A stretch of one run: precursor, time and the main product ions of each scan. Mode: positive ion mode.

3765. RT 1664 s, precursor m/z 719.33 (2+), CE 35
msms = [(227.02,164),(331.33,34),(376.53,85),(411.14,388),(439.41,224),(456.90,143),(460.37,174),(493.31,109),(504.51,187),(574.64,141),(575.44,197),(589.51,108),(590.15,271),(603.59,47),(664.25,157),(665.35,98),(699.47,509),(701.36,999),(957.52,389),(975.05,544),(1107.01,256)]

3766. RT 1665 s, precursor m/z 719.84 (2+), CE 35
msms = [(230.35,115),(290.21,100),(313.47,125),(330.62,329),(331.30,71),(384.01,245),(400.82,72),(439.19,111),(451.58,207),(458.03,125),(474.69,430),(475.37,99),(492.46,352),(493.16,238),(516.30,100),(553.17,68),(561.50,101),(575.52,82),(583.49,75),(620.57,112),(647.30,110),(683.36,50),(685.29,143),(701.39,309),(703.45,210),(799.09,143),(975.00,999),(1106.81,699)]

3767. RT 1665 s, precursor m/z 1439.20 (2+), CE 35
msms = [(421.38,74),(422.54,74),(439.26,199),(457.27,140),(597.32,341),(615.38,594),(616.24,106),(633.03,138),(633.91,84),(650.91,61),(812.82,108),(919.27,60),(937.02,171),(975.09,137),(976.11,87),(1086.72,58),(1094.43,68),(1095.22,116),(1266.53,77),(1274.84,191),(1275.84,101),(1347.48,79),(1356.30,999),(1357.14,275),(1358.23,74),(1898.06,114),(1898.83,100),(1899.81,186)]

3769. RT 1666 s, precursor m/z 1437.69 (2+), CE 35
msms = [(417.19,134),(421.54,139),(439.39,904),(457.42,301),(466.99,240),(487.14,286),(543.24,150),(579.43,209),(597.37,825),(598.35,189),(615.32,877),(632.81,760),(650.85,437),(693.66,305),(711.50,210),(769.78,221),(901.94,130),(936.78,330),(1107.42,165),(1112.83,172),(1274.95,579),(1311.85,358),(1355.56,803),(1356.45,999),(1599.23,218),(1856.69,135),(1896.15,252),(1898.24,180)]

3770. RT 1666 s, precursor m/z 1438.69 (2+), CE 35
msms = [(403.36,99),(421.31,251),(439.38,417),(457.32,345),(579.42,282),(597.57,357),(598.44,115),(615.15,999),(616.30,80),(633.04,627),(651.07,92),(765.31,88),(812.96,130),(814.12,104),(937.24,143),(975.74,169),(1094.86,295),(1106.75,89),(1256.76,112),(1274.50,147),(1275.13,852),(1355.64,930),(1356.52,977),(1396.96,91),(1737.57,82),(1897.47,96),(1898.62,238),(1899.84,148)]

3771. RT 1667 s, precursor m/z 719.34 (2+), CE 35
msms = [(208.28,144),(289.11,294),(308.06,100),(330.88,782),(347.38,230),(383.14,515),(392.97,99),(422.71,416),(439.22,305),(457.29,118),(460.08,94),(475.04,999),(491.67,239),(536.30,93),(558.88,491),(577.01,164),(588.44,107),(607.35,139),(621.08,131),(652.41,138),(665.26,174),(684.44,395),(699.84,207),(701.34,120),(702.52,211),(908.83,138),(974.84,510),(1107.30,174)]

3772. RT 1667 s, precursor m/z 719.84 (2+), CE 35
msms = [(349.16,320),(377.82,130),(411.25,616),(439.18,251),(451.57,234),(456.43,146),(457.18,106),(475.15,999),(492.98,491),(493.84,138),(525.07,202),(589.46,105),(590.39,155),(607.59,123),(615.43,141),(635.40,143),(648.19,212),(650.88,148),(674.32,82),(691.37,615),(700.45,162),(701.30,148),(702.20,216),(869.64,175),(957.00,142),(975.15,632),(976.33,260),(1107.09,583)]

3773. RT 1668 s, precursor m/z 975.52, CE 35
msms = [(339.00,37),(351.11,105),(363.34,33),(365.37,34),(403.59,67),(419.35,32),(421.33,287),(437.64,35),(439.33,575),(440.34,28),(455.49,47),(457.33,615),(458.34,63),(474.89,39),(500.91,44),(579.57,146),(597.30,323),(598.39,60),(613.44,69),(615.26,999),(616.21,75),(633.01,460),(651.11,88),(811.23,41),(812.59,40),(813.24,193),(814.11,26),(940.36,38)]

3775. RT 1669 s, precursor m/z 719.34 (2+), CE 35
msms = [(310.12,126),(323.25,103),(350.14,107),(383.29,145),(391.31,235),(453.50,120),(455.29,373),(457.51,136),(475.04,327),(493.08,176),(529.38,215),(578.69,98),(580.37,434),(607.50,147),(641.88,495),(645.07,224),(660.23,138),(663.87,196),(679.89,458),(683.40,211),(699.42,439),(701.10,438),(748.16,999),(775.50,437),(797.14,133),(974.61,131),(975.27,154),(1017.27,187)]

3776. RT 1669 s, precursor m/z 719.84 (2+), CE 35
msms = [(377.12,291),(411.21,232),(456.57,262),(457.19,336),(459.21,239),(468.35,389),(471.85,670),(475.04,999),(476.22,269),(507.26,242),(532.54,224),(537.47,239),(545.26,265),(576.55,232),(606.35,308),(618.24,291),(621.44,585),(646.12,329),(674.78,679),(676.11,254),(682.87,299),(689.36,732),(701.40,366),(702.42,280),(819.21,847),(975.13,485),(976.33,488),(1107.14,781)]

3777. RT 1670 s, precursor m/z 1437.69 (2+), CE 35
msms = [(439.34,290),(457.56,390),(529.70,126),(579.63,163),(597.17,341),(615.38,999),(633.44,315),(675.67,191),(834.45,279),(919.37,48),(936.83,399),(975.16,34),(981.25,180),(1257.58,67),(1274.25,31),(1276.71,31),(1347.40,180),(1355.06,299),(1355.73,221),(1356.38,380),(1492.79,78),(1572.91,56),(1767.41,155),(1891.29,183),(1898.36,143),(1899.98,133)]

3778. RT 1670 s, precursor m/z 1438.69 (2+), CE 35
msms = [(421.56,432),(439.28,642),(440.23,271),(457.27,292),(553.06,162),(567.49,148),(579.48,400),(597.39,669),(615.21,889),(616.08,183),(632.99,422),(651.05,332),(920.11,164),(963.37,157),(975.30,333),(1077.03,149),(1274.24,196),(1275.15,604),(1321.33,203),(1355.32,296),(1356.33,999),(1357.15,214),(1413.23,213),(1567.39,291),(1737.20,147),(1898.39,154),(1899.37,283),(1900.19,168)]

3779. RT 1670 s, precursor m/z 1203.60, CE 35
msms = [(379.23,258),(421.27,495),(434.74,212),(439.35,709),(457.25,789),(517.38,112),(571.38,149),(615.49,999),(622.39,68),(823.02,326),(1034.90,250),(1081.78,95),(1101.28,204),(1101.89,281),(1139.57,339),(1165.03,197)]

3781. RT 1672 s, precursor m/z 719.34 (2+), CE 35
msms = [(245.07,206),(313.36,158),(330.84,214),(375.54,56),(383.39,53),(455.29,129),(468.29,170),(537.26,390),(577.19,53),(591.10,100),(612.25,322),(630.75,173),(635.07,238),(662.48,70),(685.21,182),(697.18,999),(699.43,205),(700.48,368),(701.15,118),(702.55,70),(831.08,96),(974.62,529),(1040.22,113),(1106.72,237)]

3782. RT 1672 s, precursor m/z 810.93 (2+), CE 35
msms = [(456.04,61),(665.92,246),(666.72,195),(680.13,941),(681.02,268),(722.79,293),(723.51,58),(727.67,126),(728.56,97),(736.33,902),(737.07,999),(738.04,65),(780.63,43),(788.17,319),(789.07,77),(793.30,145),(794.04,55),(994.57,87),(995.59,49),(1065.63,175),(1066.65,118),(1136.56,50),(1164.65,350),(1165.61,204),(1166.73,72),(1221.61,164),(1222.53,130),(1223.69,58)]

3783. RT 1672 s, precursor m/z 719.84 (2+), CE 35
msms = [(331.11,120),(411.49,244),(440.01,143),(457.29,60),(470.35,128),(483.57,145),(493.16,875),(569.30,225),(575.48,264),(590.25,98),(620.03,436),(664.77,105),(671.73,122),(673.90,346),(674.72,999),(677.65,201),(682.49,237),(684.47,543),(701.50,689),(703.32,231),(821.55,421),(894.84,528),(956.86,234),(959.65,123),(974.86,495),(1107.54,233)]

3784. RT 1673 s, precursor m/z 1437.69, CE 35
msms = [(409.64,170),(421.66,321),(434.44,798),(439.20,170),(439.80,264),(597.37,999),(649.39,515),(751.82,397),(813.42,838),(981.30,739),(1094.90,547),(1256.10,95),(1274.89,845),(1275.54,263),(1356.10,566)]

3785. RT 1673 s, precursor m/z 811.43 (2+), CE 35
msms = [(308.28,31),(456.33,23),(666.12,126),(667.11,33),(680.16,576),(681.17,95),(682.34,22),(722.66,159),(723.69,41),(728.06,56),(736.66,999),(737.53,255),(788.13,118),(788.89,21),(793.30,56),(794.03,35),(994.51,51),(995.60,37),(1065.58,96),(1066.64,32),(1067.61,23),(1136.58,27),(1164.58,168),(1165.58,102),(1166.68,48),(1221.71,98),(1222.64,46),(1223.43,26)]

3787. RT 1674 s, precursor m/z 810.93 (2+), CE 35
msms = [(308.31,43),(439.31,43),(538.32,36),(665.99,255),(666.74,164),(679.84,698),(680.57,600),(681.42,92),(722.70,316),(723.52,77),(727.85,105),(736.36,999),(737.15,975),(738.03,65),(780.41,33),(788.23,282),(789.10,50),(793.23,115),(794.13,60),(994.45,88),(1065.57,151),(1066.60,87),(1067.58,48),(1164.61,353),(1165.64,212),(1166.63,74),(1221.49,136),(1222.84,92)]

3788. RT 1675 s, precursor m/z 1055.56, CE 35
msms = [(311.35,129),(355.49,95),(393.66,111),(402.12,104),(421.42,146),(423.35,174),(427.14,172),(439.33,370),(455.29,102),(457.29,92),(565.31,102),(567.23,187),(579.26,236),(582.73,222),(583.41,122),(597.31,396),(600.99,264),(616.27,105),(633.49,128),(650.92,96),(707.62,308),(740.74,151),(741.48,108),(759.01,999),(764.70,166),(777.03,266),(904.43,119),(922.98,275)]

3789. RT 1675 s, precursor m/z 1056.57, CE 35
msms = [(359.33,339),(365.27,517),(421.35,193),(423.43,326),(439.30,627),(440.23,233),(457.24,303),(475.21,185),(547.34,256),(565.33,370),(567.26,172),(582.64,659),(583.24,174),(585.14,179),(597.20,423),(598.46,229),(601.05,616),(615.31,282),(741.15,999),(747.15,462),(748.38,294),(758.83,976),(759.88,285),(777.06,314),(892.69,232),(906.08,273),(908.86,256),(923.16,345)]

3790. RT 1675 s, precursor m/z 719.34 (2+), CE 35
msms = [(271.32,153),(352.30,134),(385.58,279),(456.85,44),(547.35,256),(553.93,128),(557.76,35),(559.05,273),(575.76,119),(581.55,211),(607.11,181),(608.08,90),(619.56,139),(637.89,357),(644.28,422),(665.57,189),(667.06,349),(681.80,167),(699.52,627),(700.20,132),(701.41,242),(702.56,202),(866.79,79),(870.97,40),(879.52,999),(895.89,299)]

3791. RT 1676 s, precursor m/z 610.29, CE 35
msms = [(174.23,25),(195.15,148),(196.11,24),(224.29,29),(236.18,74),(336.35,21),(365.25,153),(366.30,35),(368.30,84),(369.28,28),(380.15,20),(381.28,25),(395.38,45),(397.22,999),(398.30,210),(399.41,36),(434.24,33),(436.19,137),(448.24,888),(449.19,197),(450.16,40),(577.35,186),(578.38,67),(591.44,22),(592.38,36)]

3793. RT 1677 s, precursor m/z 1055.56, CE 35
msms = [(421.32,823),(439.30,533),(457.15,336),(535.57,523),(583.44,339),(599.13,344),(601.29,732),(615.43,205),(651.34,364),(687.40,221),(714.47,296),(723.23,999),(737.97,249),(740.78,318),(741.52,621),(746.67,497),(747.58,284),(758.77,576),(759.45,765),(774.80,198),(776.31,295),(777.19,326),(890.67,211),(908.65,192),(923.12,291),(988.40,691),(1019.54,472),(1022.51,301)]

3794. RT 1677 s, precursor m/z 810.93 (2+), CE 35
msms = [(308.24,32),(439.24,24),(538.30,27),(666.11,181),(667.05,38),(680.10,549),(681.12,87),(722.60,130),(723.56,41),(727.76,29),(728.75,21),(736.63,999),(737.61,162),(787.92,76),(788.54,93),(793.11,40),(793.80,40),(994.46,39),(995.61,21),(1065.57,90),(1066.56,36),(1164.62,174),(1165.60,106),(1166.71,45),(1221.62,86),(1222.60,51),(1223.65,20)]

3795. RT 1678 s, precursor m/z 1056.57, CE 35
msms = [(312.87,217),(403.39,191),(421.38,275),(422.36,198),(439.28,999),(457.29,154),(475.49,172),(547.36,327),(565.42,408),(583.16,321),(597.22,382),(598.30,300),(601.09,306),(615.07,128),(633.06,364),(723.14,172),(723.76,159),(741.09,613),(741.70,129),(747.16,659),(749.30,157),(759.26,279),(760.01,279),(777.07,299),(909.00,361),(923.25,174),(924.02,212),(988.84,275)]

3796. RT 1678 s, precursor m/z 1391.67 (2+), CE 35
msms = [(414.86,849),(421.52,266),(451.08,74),(582.97,376),(597.27,229),(607.14,164),(615.78,355),(633.06,192),(839.48,202),(871.16,125),(889.14,999),(890.98,568),(1065.14,998),(1067.15,90),(1281.18,244)]

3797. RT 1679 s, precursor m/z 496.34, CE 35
msms = [(184.06,415),(185.10,35),(478.35,999),(479.44,206)]

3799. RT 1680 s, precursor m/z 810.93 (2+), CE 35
msms = [(308.20,28),(538.46,23),(666.11,185),(667.11,40),(680.10,611),(681.04,98),(714.08,26),(722.60,138),(723.52,44),(727.33,26),(728.03,71),(736.65,999),(737.60,201),(788.26,179),(793.21,97),(793.95,27),(994.51,39),(995.41,25),(1065.56,98),(1066.64,59),(1164.55,200),(1165.57,114),(1166.74,44),(1221.63,99),(1222.63,54),(1223.68,29)]

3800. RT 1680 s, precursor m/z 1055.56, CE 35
msms = [(309.44,194),(328.62,198),(421.40,350),(423.64,303),(427.36,229),(439.44,598),(583.14,999),(597.23,481),(599.44,219),(615.16,129),(651.26,155),(677.76,277),(696.55,188),(723.06,341),(740.77,265),(747.00,332),(758.93,250),(776.91,805),(921.11,144),(922.72,223),(923.39,323),(941.34,553),(980.27,933),(983.73,170),(1000.72,208),(1002.71,218),(1006.42,150),(1036.40,267)]

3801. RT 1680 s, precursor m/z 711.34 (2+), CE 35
msms = [(271.48,61),(379.84,253),(403.48,108),(445.44,88),(462.55,71),(468.32,57),(468.97,58),(476.19,76),(554.55,60),(582.00,173),(595.31,75),(597.64,999),(598.60,404),(599.55,343),(613.62,55),(631.45,104),(636.04,70),(638.33,429),(676.15,80),(691.19,72),(692.47,94),(693.39,69),(850.12,219),(901.32,66),(959.20,234),(1000.05,63),(1064.70,128),(1091.41,131)]

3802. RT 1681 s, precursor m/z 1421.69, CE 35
msms = [(403.48,47),(421.48,113),(439.48,311),(457.52,429),(570.59,147),(579.41,328),(597.60,55),(615.37,999),(633.25,69),(765.26,68),(813.47,266),(900.73,35),(919.39,89),(936.23,44),(937.13,73),(941.23,29),(1095.69,180),(1175.80,111),(1204.73,112),(1239.88,119),(1256.94,241),(1258.54,41),(1274.97,739),(1330.52,273),(1339.57,35),(1340.21,67),(1347.32,199),(1347.96,394)]

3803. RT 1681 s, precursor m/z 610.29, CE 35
msms = [(174.20,30),(195.17,157),(196.16,31),(235.69,25),(236.31,73),(336.38,22),(354.19,22),(365.26,136),(366.39,72),(368.13,108),(380.29,29),(395.28,26),(396.43,72),(397.29,954),(398.42,224),(399.37,35),(413.43,38),(434.37,35),(436.16,131),(437.20,26),(448.25,999),(449.22,225),(450.31,25),(577.37,193),(578.41,99),(579.41,25),(591.13,26),(592.35,33)]

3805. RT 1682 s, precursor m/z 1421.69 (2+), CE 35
msms = [(421.55,55),(439.27,885),(457.27,616),(597.16,250),(614.99,620),(632.98,510),(651.50,37),(725.46,170),(813.23,126),(919.49,207),(959.08,139),(964.38,77),(1039.93,231),(1240.70,396),(1255.26,62),(1257.83,230),(1274.87,999),(1330.99,321),(1333.83,254),(1339.21,280),(1339.95,352),(1340.61,84),(1348.16,186),(1382.74,96),(1567.10,298),(1719.79,191),(1750.87,61),(1881.85,69)]

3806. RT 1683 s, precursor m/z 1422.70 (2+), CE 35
msms = [(421.45,565),(439.32,517),(457.44,387),(579.25,87),(597.55,290),(598.56,112),(615.34,541),(617.36,100),(632.91,260),(634.21,88),(761.58,85),(813.30,376),(936.99,236),(959.19,109),(1095.05,132),(1241.10,115),(1256.96,84),(1258.69,141),(1266.90,274),(1274.95,593),(1330.62,194),(1335.92,101),(1339.90,999),(1340.79,158),(1347.92,470),(1348.83,276),(1881.97,98),(1882.93,164)]

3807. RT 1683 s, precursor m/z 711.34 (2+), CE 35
msms = [(271.02,306),(279.14,48),(308.70,68),(352.46,83),(387.28,72),(389.61,62),(398.32,83),(424.68,44),(470.23,80),(495.57,44),(499.68,145),(511.56,69),(514.38,82),(523.58,40),(535.59,89),(551.35,64),(574.83,66),(597.51,999),(598.60,218),(599.68,180),(610.22,52),(613.66,56),(635.70,171),(637.93,101),(663.58,56),(934.56,135),(935.54,52),(1007.59,119)]

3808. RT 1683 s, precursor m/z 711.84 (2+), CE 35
msms = [(300.21,108),(330.45,100),(331.52,81),(338.25,112),(423.65,117),(427.42,335),(452.84,72),(475.54,100),(511.73,213),(540.44,399),(551.06,113),(562.70,104),(579.73,192),(598.63,999),(599.72,365),(612.21,71),(627.08,176),(640.30,112),(650.80,322),(667.69,500),(674.90,203),(693.24,137),(694.57,269),(813.30,96),(935.05,195),(959.16,111),(959.93,108),(1091.91,137)]

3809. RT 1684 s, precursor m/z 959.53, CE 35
msms = [(351.11,28),(381.33,26),(399.32,49),(403.54,26),(421.49,180),(427.59,22),(438.81,67),(439.47,381),(457.42,654),(458.23,31),(474.72,24),(579.37,128),(585.02,23),(586.06,24),(597.34,214),(603.18,22),(614.68,74),(615.35,792),(616.36,26),(621.15,106),(633.02,425),(633.84,28),(651.02,108),(778.88,47),(782.98,28),(797.17,54),(812.72,122),(813.33,999)]

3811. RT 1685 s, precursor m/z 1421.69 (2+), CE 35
msms = [(420.81,61),(439.43,122),(457.34,87),(463.37,58),(515.73,92),(535.46,181),(565.36,197),(579.45,372),(581.57,77),(603.35,67),(615.40,999),(633.07,83),(637.01,114),(639.24,276),(777.58,59),(795.26,95),(888.89,130),(959.17,65),(1023.11,146),(1252.43,228),(1274.87,277),(1338.04,228),(1339.36,245),(1339.97,327),(1346.50,260),(1348.04,93),(1567.24,68),(1736.05,129)]

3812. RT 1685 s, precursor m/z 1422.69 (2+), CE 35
msms = [(421.52,338),(439.04,194),(439.69,202),(457.17,265),(517.50,88),(579.35,121),(597.14,281),(615.25,999),(616.28,302),(621.38,104),(633.16,237),(813.16,580),(937.05,93),(959.29,164),(1185.16,120),(1188.82,123),(1258.09,132),(1274.95,867),(1275.70,329),(1276.55,92),(1329.97,172),(1331.28,235),(1332.68,90),(1338.10,90),(1339.67,856),(1340.70,262),(1348.43,471),(1881.96,105)]

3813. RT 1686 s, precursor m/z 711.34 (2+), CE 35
msms = [(377.72,242),(380.02,100),(419.75,180),(424.21,206),(425.18,172),(459.59,136),(476.50,99),(497.42,189),(533.69,126),(535.55,126),(544.33,63),(566.02,59),(594.07,172),(597.69,999),(598.71,130),(599.82,559),(600.63,112),(638.48,59),(653.35,59),(657.37,170),(675.20,67),(692.90,118),(693.59,283),(812.99,112),(827.91,167),(978.50,68),(1023.82,252),(1178.10,199)]

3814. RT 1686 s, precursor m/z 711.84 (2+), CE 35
msms = [(240.42,135),(272.10,355),(331.02,208),(339.51,361),(344.27,133),(391.17,201),(439.48,94),(475.19,98),(530.59,97),(540.29,155),(543.50,181),(580.29,243),(581.34,497),(598.86,999),(599.62,340),(632.67,156),(663.20,120),(686.80,265),(692.17,284),(693.22,156),(895.48,430),(909.09,290),(919.01,553),(935.20,97),(959.26,420),(1090.99,542),(1092.42,305),(1233.84,260)]

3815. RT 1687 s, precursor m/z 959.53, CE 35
msms = [(305.20,29),(323.08,31),(365.12,38),(381.45,27),(399.25,20),(403.31,33),(409.50,31),(421.46,222),(439.37,365),(457.25,459),(474.98,68),(579.35,77),(597.33,248),(603.55,31),(614.84,101),(615.44,573),(620.79,84),(621.43,34),(632.34,66),(633.16,317),(650.33,36),(781.41,21),(797.10,38),(813.17,999),(814.18,33),(899.54,20)]

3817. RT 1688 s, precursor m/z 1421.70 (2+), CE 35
msms = [(421.21,323),(457.20,463),(579.75,228),(597.27,258),(615.26,999),(617.69,198),(621.18,349),(651.07,96),(766.69,137),(810.42,323),(813.35,405),(941.01,356),(959.24,95),(1004.06,334),(1069.54,90),(1205.56,133),(1252.24,79),(1258.40,241),(1268.03,116),(1274.40,262),(1275.06,454),(1329.50,255),(1332.89,250),(1339.97,617),(1346.09,338),(1347.49,484),(1650.96,104),(1736.63,223)]

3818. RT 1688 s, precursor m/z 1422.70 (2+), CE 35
msms = [(421.44,381),(439.38,465),(579.68,276),(597.29,392),(608.51,233),(615.19,999),(616.29,287),(621.07,156),(632.72,483),(813.16,530),(937.23,186),(959.17,221),(1189.57,151),(1257.55,271),(1266.64,167),(1267.41,151),(1275.04,798),(1276.00,246),(1321.65,142),(1329.74,134),(1330.59,248),(1331.39,132),(1332.68,183),(1339.06,551),(1339.95,818),(1340.70,336),(1341.70,127),(1347.85,293)]

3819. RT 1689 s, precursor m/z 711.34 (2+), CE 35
msms = [(244.35,114),(282.57,39),(311.87,78),(317.54,102),(323.38,110),(399.75,47),(441.65,160),(452.95,132),(480.77,81),(524.58,84),(535.47,73),(541.27,73),(597.62,999),(598.43,413),(599.37,267),(600.00,67),(611.59,109),(621.27,47),(656.99,108),(672.91,58),(674.10,47),(692.50,62),(795.46,82),(899.10,38),(900.39,58),(958.84,163),(1006.39,91),(1090.91,47)]

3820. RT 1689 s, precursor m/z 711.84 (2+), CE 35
msms = [(235.33,59),(305.24,532),(331.00,43),(412.98,107),(425.59,117),(441.98,92),(461.75,75),(514.16,80),(535.25,425),(539.10,256),(543.94,128),(577.39,844),(595.15,218),(598.52,999),(599.95,640),(612.62,192),(633.18,176),(639.01,300),(693.78,240),(759.91,64),(817.22,425),(870.48,430),(944.58,277),(958.98,157),(978.22,393),(1000.20,118),(1046.85,92),(1066.33,166)]

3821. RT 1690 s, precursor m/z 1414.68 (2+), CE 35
msms = [(421.45,302),(573.30,74),(578.91,122),(597.49,349),(615.89,48),(650.52,311),(779.20,109),(813.39,689),(929.74,129),(1051.59,210),(1257.62,88),(1259.58,786),(1322.67,369),(1331.95,483),(1333.27,999),(1340.68,229),(1341.47,295),(1344.51,144),(1389.37,396),(1553.48,538),(1706.82,309),(1932.94,68)]

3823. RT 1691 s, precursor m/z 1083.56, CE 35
msms = [(377.35,26),(379.33,55),(401.45,29),(407.52,34),(409.25,45),(419.46,349),(437.27,557),(455.16,192),(551.34,28),(563.33,100),(577.32,77),(580.53,39),(581.29,406),(595.29,568),(599.32,200),(601.07,25),(613.28,114),(630.46,28),(631.34,146),(739.06,549),(745.01,42),(756.59,135),(757.31,131),(774.84,117),(775.45,47),(937.13,999),(966.48,24),(1011.87,23)]

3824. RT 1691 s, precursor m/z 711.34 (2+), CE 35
msms = [(251.49,99),(317.56,118),(371.20,78),(424.86,134),(452.60,195),(488.61,86),(551.12,86),(557.26,230),(562.68,79),(579.76,121),(591.37,259),(597.47,619),(598.46,999),(599.61,584),(600.45,302),(613.15,408),(626.62,224),(632.57,107),(656.94,129),(667.30,313),(691.47,99),(692.31,96),(693.83,196),(815.58,115),(818.44,117),(942.62,268),(1078.81,138),(1091.02,208)]

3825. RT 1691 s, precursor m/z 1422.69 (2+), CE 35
msms = [(439.40,177),(457.47,411),(458.51,132),(474.29,247),(579.66,91),(603.37,261),(608.77,180),(615.43,999),(616.14,97),(620.99,408),(650.37,440),(658.04,246),(761.57,295),(813.43,150),(834.59,316),(884.18,249),(915.71,91),(940.99,196),(1094.73,300),(1267.98,139),(1275.06,818),(1332.38,132),(1340.51,421),(1341.26,171),(1348.22,149),(1355.51,137),(1358.74,126),(1421.13,128)]

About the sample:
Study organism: Glycine max
Mass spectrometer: LTQ-FT (Thermo Fisher Scientific)
Sample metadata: organism: Glycine max; tissue: green seed; cultivar: Koitozairai
Project: Comparison of seed metabolites among soybean varieties
Repository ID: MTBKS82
